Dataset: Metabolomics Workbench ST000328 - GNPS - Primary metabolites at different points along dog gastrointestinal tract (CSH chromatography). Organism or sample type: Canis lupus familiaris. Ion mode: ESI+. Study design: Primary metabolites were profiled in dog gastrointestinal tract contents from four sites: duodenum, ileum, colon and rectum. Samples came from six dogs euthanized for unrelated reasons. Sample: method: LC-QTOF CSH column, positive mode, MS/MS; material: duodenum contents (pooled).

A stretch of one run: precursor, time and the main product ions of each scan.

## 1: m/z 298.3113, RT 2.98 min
298.308 999
108.920 402
158.150 279
134.090 224
242.257 182
43.054 131
272.035 106
144.177 98
108.948 92
57.077 81
267.898 70
275.043 65
294.888 61
187.212 60
99.108 58

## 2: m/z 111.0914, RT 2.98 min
56.053 999
111.090 243
83.068 144
93.922 115
52.982 107
87.012 92

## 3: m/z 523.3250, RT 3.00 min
104.108 999
523.331 487
184.071 266
181.036 236
463.327 94
181.070 89
506.350 87
381.286 80
69.077 78
403.287 76
455.377 64
390.070 58
172.856 56
250.061 55
510.790 52
375.295 51
388.973 48
287.995 48
290.838 48
73.935 47
153.039 47
291.172 47

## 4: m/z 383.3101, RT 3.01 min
383.310 999
161.127 471
55.049 351
105.033 272
70.025 229
222.120 162
245.766 160
365.185 160
183.161 127
378.863 101
245.035 100
102.929 99
183.140 99
144.154 92
325.864 91
366.655 90
294.780 90

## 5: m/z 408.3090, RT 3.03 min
81.018 999
94.025 442
192.135 307
250.179 301
178.124 194
123.061 175
164.100 147
266.171 106
83.080 88
108.038 85
151.098 74
150.094 62
94.057 62
95.030 58
136.072 58
57.031 52
378.257 46
206.140 45
293.998 44
109.046 44
178.195 43
192.173 41

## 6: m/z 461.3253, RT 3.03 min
461.319 999
89.060 207
262.114 200
61.079 147
444.267 104
403.253 101
262.166 81
390.672 76
67.958 75
216.236 71
340.214 70
450.146 60
273.273 59
348.313 58
271.265 58
53.892 54
287.110 54
399.106 53
209.042 52
280.096 52

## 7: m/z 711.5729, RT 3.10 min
367.279 999
89.061 158
357.326 114
369.948 90
133.094 70
104.104 55
85.102 52
554.538 50
355.245 47
626.371 46
214.021 39
334.895 38
645.548 32
340.923 30
476.175 30
665.001 30
368.270 30
183.202 30
249.824 29
326.829 29
391.159 29
583.653 27

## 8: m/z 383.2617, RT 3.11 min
101.040 999
352.668 871
112.117 787
133.115 785
141.102 782
124.878 628
331.392 604
331.267 598
102.100 556
320.741 508

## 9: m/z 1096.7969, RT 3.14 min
1096.805 999
1079.758 162
602.480 129
71.035 128
276.253 102
52.005 72
222.772 72
709.545 63
1007.043 62
185.158 62
145.185 60
270.270 60
638.646 59
554.064 58
338.298 57
890.232 56
1060.429 56
404.052 55
237.956 53
536.933 52
831.839 52
435.411 51

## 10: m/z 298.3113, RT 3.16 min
298.307 999
158.150 443
186.187 434
70.995 116
172.216 91
242.242 89
95.083 85
214.234 80
276.761 71
57.071 70
116.111 53
121.041 49
153.858 49
207.220 48
248.890 45
243.016 44
92.056 42
96.066 42
118.113 42
271.047 42
198.847 42

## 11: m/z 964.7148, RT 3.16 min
964.714 999
947.678 291
45.034 198
89.061 173
133.085 172
735.780 125
529.286 117
265.163 116
161.105 98
309.184 89
782.421 78
497.302 71
397.227 71
353.219 70
392.896 70
878.015 56
89.091 49
556.853 48
299.277 46
563.857 46
221.138 44
617.378 42

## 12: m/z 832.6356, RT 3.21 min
133.083 999
832.630 726
815.597 647
89.061 217
758.757 151
711.924 147
111.115 141
547.341 134
313.320 111
57.066 104
797.576 100
430.906 90
117.096 88
815.671 79
821.353 70
221.131 67
73.078 67
87.045 63
571.959 60
177.119 54
708.956 54
311.330 54

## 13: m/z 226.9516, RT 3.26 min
90.975 999
43.015 108
158.907 86
193.816 86
223.073 81
60.062 78
182.108 75
210.865 73
91.038 73
148.869 73

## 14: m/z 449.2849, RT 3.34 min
59.061 999
449.278 301
90.973 227
170.119 149
418.702 111
79.023 99
231.087 95
307.022 88
432.515 86
431.047 85
204.959 85
418.737 80
326.839 79
405.049 78
229.187 78
95.942 73
219.152 72
377.043 72

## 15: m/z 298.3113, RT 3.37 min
298.313 999
57.068 872
59.059 606
144.176 400
116.104 357
283.131 157
199.065 155
59.083 152
83.895 112
84.033 94
116.070 89
158.160 76
216.186 75

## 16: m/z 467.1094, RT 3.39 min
467.104 999
449.355 273
403.231 239
57.070 155
403.172 155
262.919 139
116.052 107
230.057 92
270.879 85
59.058 68
361.100 67
326.969 63
419.349 51
202.007 40
384.283 39
384.869 38
258.177 37
218.973 36
348.699 36
115.105 34
160.860 34
411.037 34

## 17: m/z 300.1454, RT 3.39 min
106.064 999
62.058 395
93.098 159
106.095 158
76.024 150
150.135 129
113.974 108
80.058 72
228.040 71
240.092 66
93.055 56
136.863 56
112.876 53
88.056 53
251.169 52
284.206 51
221.208 50
218.071 43
197.164 42
64.033 41
255.255 40

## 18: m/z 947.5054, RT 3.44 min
947.505 999
593.212 171
312.995 118
679.987 93
611.241 85
929.516 66
531.253 64
595.428 64
266.166 61
67.041 61
553.546 59
646.570 58
355.836 50
682.370 49
648.677 41
400.336 38
319.323 37
620.935 36
256.956 34
513.876 34
379.444 34
233.284 33

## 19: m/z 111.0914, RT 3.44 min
96.067 999
86.830 140
56.048 120
56.846 99
83.464 89
76.591 87
106.358 85
105.462 84

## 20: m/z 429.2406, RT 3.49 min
59.065 999
165.084 638
278.816 268
55.893 156
221.186 141
289.177 125
311.155 121
289.293 109
42.943 103
390.479 96
300.866 90
377.078 90
338.306 85
45.941 80
82.898 79
235.193 79

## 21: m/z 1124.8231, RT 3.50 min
1124.828 999
1107.814 155
385.364 114
708.473 74
1108.467 68
516.113 58
179.129 44
1101.616 42
1066.690 41
257.877 40
802.565 39
529.177 39
920.930 39
627.536 36
235.837 33
716.409 33
155.962 28
871.756 28
584.549 27
90.028 26
841.123 26
237.745 26

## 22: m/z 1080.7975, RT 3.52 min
1080.803 999
1063.727 173
117.092 144
133.082 112
841.676 74
381.441 60
818.678 60
89.069 55
177.112 55
117.122 46
966.646 41
59.046 37
813.553 37
443.304 37
644.994 36
637.936 35
882.640 35
345.335 35
524.537 34
964.094 34
483.486 33
1026.005 32

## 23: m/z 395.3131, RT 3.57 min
395.314 999
47.040 132
240.801 104
291.986 91
169.800 90
246.900 90
209.912 88
364.873 87
132.881 86
297.964 84
295.105 83
138.097 80
150.062 77

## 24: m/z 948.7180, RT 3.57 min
948.724 999
931.690 225
259.168 131
89.062 126
341.339 95
221.142 60
177.108 53
133.080 39
667.551 38
573.349 36
265.159 36
934.067 32
259.230 29
268.857 27
332.979 25
683.793 21
679.374 20
706.938 20
221.206 20
48.952 18
547.648 17
523.195 17

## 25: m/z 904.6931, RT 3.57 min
904.694 999
887.657 177
177.111 135
89.058 134
133.084 93
485.303 64
341.343 62
385.371 60
99.112 55
265.159 54
117.090 50
131.069 47
100.871 44
562.474 39
806.542 34
543.039 31
177.181 26
205.145 25
216.923 24
635.359 22
45.037 21
591.353 21

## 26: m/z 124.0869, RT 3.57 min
42.034 999
124.088 668
73.975 361
42.789 208
77.319 154
63.577 130
82.789 112
50.842 109
89.148 103
99.709 93
104.274 93
94.451 91
80.130 91
42.080 89

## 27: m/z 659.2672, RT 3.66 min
659.261 999
133.087 69
564.019 37
574.960 37
254.979 34
214.172 30
269.112 30
433.359 29
652.021 26
307.699 26
442.786 26
444.072 24
471.100 24
297.199 24
307.016 24
304.905 23
430.321 23
256.869 23
494.868 22
362.892 22
598.610 22
637.619 22

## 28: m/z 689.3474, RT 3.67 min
69.044 999
227.090 103
398.893 68
552.679 62
407.372 61
426.838 57
106.985 55
69.091 41
683.426 40
683.505 39
643.288 38
575.274 37
180.908 35
267.277 35
386.708 35
291.015 34
453.857 33
289.234 33
273.882 33
260.290 33
177.050 33
427.753 33

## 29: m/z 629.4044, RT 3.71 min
629.397 999
199.021 920
453.379 367
246.953 184
300.926 127
162.998 117
423.203 103
165.088 100
292.192 93
199.122 56
212.252 50
307.820 50
356.920 47
201.773 47
456.394 44
249.035 44
216.009 44
514.716 43
565.645 43
575.220 41
609.183 41
368.384 41

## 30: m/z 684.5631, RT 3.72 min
643.293 999
89.060 148
644.294 140
133.082 68
71.084 67
684.563 45
371.104 32
97.104 31
175.091 30
117.091 29
85.100 28
177.111 27
45.036 26
86.096 26
595.385 23
265.155 22
385.367 21

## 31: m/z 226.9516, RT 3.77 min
90.979 999
113.022 633
84.957 435
91.009 318
52.932 150
91.099 141
69.069 141
77.891 138
155.159 122
187.787 100
202.974 94
83.108 92
185.847 83

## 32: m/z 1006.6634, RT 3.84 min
765.381 999
821.449 834
709.321 705
1006.663 672
653.256 419
747.371 290
691.302 221
599.320 204
543.262 193
803.440 166
635.241 155
259.174 152
487.183 140
822.426 100
527.294 96
675.371 78
655.073 72
711.458 71
543.311 71
563.185 64
415.177 55
785.632 54

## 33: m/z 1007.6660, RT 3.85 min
1007.662 999
765.389 803
653.247 756
710.334 685
822.448 652
766.385 473
543.250 453
635.255 443
709.324 425
77.032 261
654.281 248
599.313 239
731.400 237
766.449 235
821.429 216
675.357 181
692.300 180
691.309 172
528.300 168
259.167 156
803.433 156
769.819 148

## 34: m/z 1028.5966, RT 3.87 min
1028.597 999
1014.164 18
1020.862 18
327.206 18
56.000 13
812.130 13
929.615 13
887.374 12
835.208 12
428.491 12
201.993 12
892.464 12
298.083 12
417.077 11
717.516 11
839.180 11
820.286 11
345.222 11
380.823 11
503.672 10
706.239 10
439.183 10

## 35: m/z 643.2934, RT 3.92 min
643.291 999
592.134 179
244.231 149
569.615 99
111.856 79
219.220 79
113.141 79
401.768 73
394.712 73
96.038 73
188.149 73
162.190 73
203.071 68
156.110 66
549.828 66
349.902 66
133.001 63
563.937 63
149.142 61
140.843 60
412.167 60
269.065 60

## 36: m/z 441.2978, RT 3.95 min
441.302 999
315.159 358
71.092 300
286.730 137
401.843 137
315.210 128
315.946 128
80.025 125
395.170 120
398.299 117
305.955 113
95.026 112

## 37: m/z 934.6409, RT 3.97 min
693.361 999
749.426 894
637.303 676
527.298 536
934.639 520
731.418 392
675.353 380
581.238 297
471.239 231
805.489 179
563.221 159
415.171 150
619.292 129
750.418 104
583.370 104
638.309 103
415.216 79
694.378 77
639.433 74
843.528 73
787.480 67
899.603 64

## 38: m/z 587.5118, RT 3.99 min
250.173 999
250.224 141
92.123 129
306.914 105
419.181 97
210.256 90
99.938 79
535.990 79
440.955 79
449.183 79
527.909 79
203.085 74
109.025 74
567.775 74
339.092 73
518.607 73
151.815 72
171.907 69
251.779 69
320.145 69
537.565 68

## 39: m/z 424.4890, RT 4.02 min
424.488 999
133.084 502
85.100 134
222.944 104
180.138 97
214.265 87
315.855 72
133.136 57
383.420 56
273.758 55
237.814 51
195.050 51
414.842 50
340.150 50
407.361 49
215.856 47
209.973 47
89.111 46
189.087 46
362.651 46
107.901 43
152.826 42

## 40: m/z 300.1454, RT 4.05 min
300.143 999
106.063 650
60.042 421
57.068 306
108.083 134
73.901 130
202.784 128
60.069 79
282.137 77
106.116 56
242.989 52
87.066 50
63.061 49
220.164 37
87.089 34

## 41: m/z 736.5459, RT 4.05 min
184.071 999
133.087 205
736.550 137
238.239 99
700.589 79
670.392 62
670.478 50
556.164 38
110.090 36
184.230 35
211.007 35
388.144 32
611.241 32
457.660 30
664.276 29
297.955 29
727.397 29
727.149 29
592.010 29
433.138 29
498.889 29
652.731 27

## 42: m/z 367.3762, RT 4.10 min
367.373 999
285.296 743
55.057 320
284.287 264
284.104 183
102.086 136
309.168 106
268.048 99
309.293 94
55.085 87
211.758 87
74.055 84
172.148 76
184.230 70
204.081 69
182.224 63
285.700 63
200.974 62
229.980 62

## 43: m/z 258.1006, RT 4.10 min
93.058 999
198.127 624
106.071 393
43.015 360
131.967 264
146.045 230
45.918 218
242.265 213
167.961 213
236.074 213
141.150 196
86.996 182

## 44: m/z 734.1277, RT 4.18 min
467.115 999
467.185 221
455.191 163
281.097 157
452.431 135
330.903 105
672.478 97
551.973 96
268.275 67
467.471 67
454.703 64
525.290 59
64.031 58
570.038 57
157.925 57
333.091 55
185.794 53
705.552 53
193.018 53
533.149 53
625.668 52
418.513 52

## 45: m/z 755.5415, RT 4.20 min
184.073 999
755.535 193
185.075 157
104.104 31
558.450 29
184.839 27
614.479 22

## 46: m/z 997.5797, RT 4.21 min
997.584 999
826.565 69
509.270 57
487.932 56
606.407 44
470.895 33
797.475 29
854.665 29
491.114 29
657.159 27
54.967 25
424.786 24
585.445 24
939.747 22
444.048 22
456.909 22
254.998 22
159.110 22
308.889 20
867.433 20
881.866 19
540.227 18

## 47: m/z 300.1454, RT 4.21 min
106.067 999
208.054 226
270.100 206
137.015 154
208.086 149
150.034 134
211.031 92
79.924 84
229.114 80
130.062 77
187.912 71
106.136 71
278.751 71

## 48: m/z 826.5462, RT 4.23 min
643.474 999
767.474 894
767.556 267
86.098 232
184.071 197
643.556 179
808.575 169
749.788 120
643.670 106
146.992 103
361.243 97
645.245 92
548.297 80
417.116 74
318.945 70
770.261 69
646.502 66
76.969 65
102.970 62
243.914 62
808.662 57
621.867 56

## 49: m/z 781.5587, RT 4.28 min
184.072 999
781.560 268
185.075 120
86.099 32
184.194 22

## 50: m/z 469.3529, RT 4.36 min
58.075 999
203.957 717
220.097 504
218.829 416
171.008 408
405.662 383
134.015 371
387.228 306
264.141 290
267.973 262
188.106 262
426.861 261
407.655 238
418.220 222
206.810 220
189.855 219
177.854 219
277.209 218
401.014 217
65.043 216
160.177 202

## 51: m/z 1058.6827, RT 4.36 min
572.520 999
573.527 248
60.046 186
163.062 140
650.776 95
734.602 92
766.921 73
572.199 72
574.172 67
574.875 64
573.826 62
410.293 59
364.688 55
734.430 54
410.373 53
782.863 52
215.966 51
386.892 50
162.180 49
568.229 48
887.322 48
574.021 48

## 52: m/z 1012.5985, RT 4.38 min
1012.604 999
791.734 41
976.419 30
724.192 19
729.890 14
190.956 13
214.928 13
512.671 11
436.289 10
791.796 10
131.910 10
190.996 10
529.414 10
535.163 10
266.003 10
223.055 10
274.938 10
280.115 10
917.475 9
187.865 9
674.902 9
441.471 9

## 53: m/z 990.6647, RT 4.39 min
990.661 999
637.270 636
693.316 325
471.198 276
749.370 206
695.450 117
619.257 114
527.263 106
637.355 105
863.735 80
694.304 75
294.366 61
653.564 58
379.209 55
638.257 52
737.600 51
675.350 49
286.282 45
693.555 44
90.973 43
693.442 43
583.339 40

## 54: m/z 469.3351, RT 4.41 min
329.172 999
329.207 647
189.016 589
171.008 579
329.263 131
330.201 93
102.077 88
121.032 70
330.161 69
245.785 59
377.240 59
375.708 56
171.129 55
187.236 55
329.320 51
337.401 51
464.299 50
316.221 46

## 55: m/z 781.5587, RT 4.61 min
184.072 999
781.553 339
185.075 109
184.170 28
86.094 24

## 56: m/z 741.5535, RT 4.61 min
741.552 999
682.477 576
558.485 234
86.100 50
146.983 43
558.577 43
289.260 41
133.091 40
682.642 35
133.107 31
184.073 31
565.085 30
682.836 28
737.158 28
674.849 27
464.923 26
682.885 24
275.338 18
147.021 18
324.208 18
286.817 17
183.181 17

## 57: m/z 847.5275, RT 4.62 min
779.534 999
778.526 645
719.455 206
847.523 182
720.449 170
596.492 135
595.481 89
787.457 80
788.470 77
779.998 69
610.747 67
779.797 65
573.499 62
146.991 55
595.635 54
829.562 44
779.861 41
486.810 38
700.387 38
533.256 37
446.958 37
291.358 36

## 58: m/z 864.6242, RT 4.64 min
806.574 999
184.071 857
807.570 163
538.503 103
806.766 38
184.168 31
864.613 28
269.018 28
91.884 27
179.036 27
604.535 25
808.684 25
520.336 23
603.023 22
817.193 22
706.710 22
821.988 21
636.069 21
353.100 20
807.062 20

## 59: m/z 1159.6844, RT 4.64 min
1159.683 999
393.317 166
718.562 25
393.413 24
49.064 23
850.297 21
1156.491 20
273.785 18
413.244 17
829.524 16
985.112 16
560.982 16
1156.587 14
669.555 13
141.096 12
838.688 12
779.511 12
458.335 11
278.062 11
423.994 11
478.877 11
180.935 11

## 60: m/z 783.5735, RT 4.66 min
184.073 999
783.570 306
185.076 120
184.198 31
184.161 28

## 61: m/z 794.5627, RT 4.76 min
726.560 999
184.075 477
725.555 296
667.484 270
666.472 178
794.567 121
727.562 70
146.984 53
86.097 52
543.516 47
542.497 30
668.481 24
315.191 23

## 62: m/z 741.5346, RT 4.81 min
682.456 999
741.531 764
600.507 619
162.957 266
558.456 230
599.509 179
184.075 133
86.099 130
694.012 59
682.607 59
683.440 58
104.108 56
185.065 43
703.213 41
93.067 39
176.967 39
683.991 38
463.900 36
666.468 34
601.526 34
460.274 31
95.084 29

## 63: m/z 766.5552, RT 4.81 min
184.074 999
583.470 197
625.505 178
707.466 135
184.140 51
607.964 49
117.069 48
135.112 47
746.485 46
184.203 41
542.487 39
338.273 37
726.556 35
86.101 34
759.344 33
763.224 31
79.057 31
81.088 27
707.642 27
623.509 23
184.231 22
478.328 21
